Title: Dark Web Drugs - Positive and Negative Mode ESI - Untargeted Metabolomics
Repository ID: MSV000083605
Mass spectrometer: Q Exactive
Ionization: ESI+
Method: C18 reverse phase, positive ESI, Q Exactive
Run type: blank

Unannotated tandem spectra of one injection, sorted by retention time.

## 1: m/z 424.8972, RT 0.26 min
90.9767|100
220.9345|63
288.9220|36
387.0002|4

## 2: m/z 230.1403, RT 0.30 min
60.0300|4
84.9597|12
87.9686|5
88.0196|5
124.0864|9
126.8773|5
148.0866|9
192.9108|13
210.9219|6
230.1401|100

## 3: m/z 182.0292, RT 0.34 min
116.9660|13
130.9818|14
144.9973|10
156.9974|7
159.0130|100

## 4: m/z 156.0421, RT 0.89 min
72.9374|9
73.9378|4
74.0967|18
90.9476|4
113.9639|9
114.9669|11
130.0630|13
131.9742|7
132.9758|4
145.0869|2
156.0420|100

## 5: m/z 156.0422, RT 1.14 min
67.9791|2
72.9374|9
73.9378|4
74.0966|18
74.9847|2
80.8951|2
87.9249|2
90.9479|2
113.9637|10
114.9649|8
130.0627|13
131.9744|5
132.9760|3
156.0420|100

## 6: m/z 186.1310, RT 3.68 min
61.0108|30
62.9901|10
74.0966|13
75.0262|19
75.0728|4
77.0055|11
79.0212|59
81.0004|13
84.9597|22
93.0365|61
95.0158|26
107.0519|10
121.9662|6
126.9757|5
145.1043|25
162.0064|5
163.1147|100
176.1064|5
181.1254|7
186.1308|6

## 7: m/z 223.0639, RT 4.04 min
81.9703|9
84.9716|9
110.0735|10
129.9107|10
162.1603|10
176.9799|9
178.8303|10
199.9966|10
207.0307|16
223.0637|100

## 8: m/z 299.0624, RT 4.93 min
53.9765|4
299.0617|100

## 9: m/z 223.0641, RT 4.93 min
52.8273|14
53.4420|16
146.7471|18
223.0638|100

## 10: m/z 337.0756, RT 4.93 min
132.0181|6
138.9548|5
149.1575|6
151.8636|5
152.9824|4
291.3312|5
296.2675|6
311.3361|5
316.9180|5
337.0729|100

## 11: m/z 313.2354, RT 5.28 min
53.8942|5
84.9597|19
86.8919|6
88.0499|7
143.9366|7
174.8998|12
192.9112|16
210.9212|11
220.9067|13
236.1788|7
248.9001|36
266.9110|34
313.2349|100

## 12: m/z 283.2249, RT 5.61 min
89.0597|23
133.0853|7
180.2341|6
220.2677|6
242.2848|15
269.9588|7
283.2242|100

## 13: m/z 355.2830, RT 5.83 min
95.0159|15
218.8684|9
308.8994|17
355.2820|100

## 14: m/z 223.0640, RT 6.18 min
52.9941|26
85.0710|49
126.9071|31
223.0635|100

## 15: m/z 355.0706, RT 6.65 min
61.0108|5
71.0859|5
73.0471|31
75.0263|5
77.0055|4
79.0212|12
91.0574|100
93.0368|16
95.0160|20
114.0732|4
117.0729|12
131.0886|9
218.8692|6
268.9787|11
285.0095|51
303.0211|8
308.9001|16
313.2939|6
331.3037|6
355.0701|38

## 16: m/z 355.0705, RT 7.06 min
61.0108|9
71.0856|6
73.0471|33
75.0263|7
77.0053|5
79.0211|13
91.0573|100
93.0366|16
95.0158|26
117.0733|17
131.0884|12
147.0835|5
218.8679|6
268.9781|11
276.8723|5
285.0097|47
303.0204|8
308.8995|12
313.2935|6
331.3029|10
355.0698|38

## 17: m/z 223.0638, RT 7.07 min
73.9553|11
96.0918|11
207.0307|14
223.0636|100

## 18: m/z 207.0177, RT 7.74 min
115.9640|100
116.9718|5
124.0868|6
133.9746|34
156.9900|8
165.1135|4
165.9900|8
184.0016|14

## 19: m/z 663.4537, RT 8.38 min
57.0704|21
327.0776|22
383.1404|42
439.2030|53
495.2655|100
551.3284|43
607.3900|21

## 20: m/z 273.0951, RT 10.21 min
71.9823|8
150.1028|6
212.2375|5
227.8891|100
250.9050|50
254.2475|16
273.0944|47

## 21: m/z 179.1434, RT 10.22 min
67.9353|3
84.9377|6
96.9376|9
102.9482|13
114.9481|7
118.9433|3
119.9510|4
120.9584|3
126.9721|6
132.9588|11
137.9640|8
140.9511|9
141.9594|5
142.9669|7
144.9823|3
146.9738|4
155.9747|64
179.1430|100

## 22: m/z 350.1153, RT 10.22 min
227.0352|7
228.0191|4
229.0146|5
268.0617|100
309.0883|41

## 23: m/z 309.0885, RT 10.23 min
90.9766|22
204.0198|4
227.0354|14
228.0191|11
229.0147|11
268.0617|100
309.0883|11

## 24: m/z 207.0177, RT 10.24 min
115.9640|100
116.9718|5
133.9745|36
156.9906|5
165.9909|9
184.0014|14

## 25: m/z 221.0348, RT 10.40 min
84.9596|10
154.0283|10
156.9690|4
198.0183|100
221.0342|8
